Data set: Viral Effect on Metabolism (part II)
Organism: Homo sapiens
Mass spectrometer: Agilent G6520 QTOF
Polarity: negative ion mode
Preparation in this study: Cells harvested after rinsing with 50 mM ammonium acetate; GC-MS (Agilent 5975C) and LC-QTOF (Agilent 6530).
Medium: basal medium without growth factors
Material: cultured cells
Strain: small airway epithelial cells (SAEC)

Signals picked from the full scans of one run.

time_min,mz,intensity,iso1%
20.14,427.025,2.7e3,33
20.14,423.275,1.8e3,-
20.14,776.174,1.8e3,-
20.15,134.048,3.6e3,-
20.15,392.908,1.7e3,-
20.15,198.961,1.7e3,-
20.17,516.973,2.4e3,50
20.19,565.928,4.5e3,23
20.19,544.945,2.1e3,-
20.20,529.965,3.2e3,-
20.20,408.011,2.2e3,-
20.20,516.021,1.6e3,-
20.24,261.127,1.8e3,-
20.25,176.978,2.3e3,-
20.27,271.083,2.1e3,-
20.29,270.934,1.7e3,-
20.30,208.936,2.0e3,-
20.30,195.036,2.0e3,-
20.30,499.276,1.7e3,-
20.40,423.280,1.9e3,-
20.42,254.957,1.6e3,-
20.44,477.327,1.6e3,-
20.45,463.289,2.2e3,-
20.49,176.982,2.4e3,-
20.50,249.029,3.1e3,-
20.50,198.957,2.0e3,-
20.52,489.283,2.2e3,-
20.55,235.044,1.7e3,-
20.57,120.036,2.9e3,-
20.60,198.961,1.9e3,-
20.62,266.151,1.9e3,-
20.65,419.272,1.7e3,-
20.67,609.356,1.8e3,-
20.69,274.883,1.7e3,-
20.69,511.283,1.6e3,-
20.72,409.279,1.6e3,-
20.75,287.222,2.2e3,-
20.75,198.957,1.9e3,-
20.75,474.274,1.7e3,-
20.77,463.291,2.5e3,-
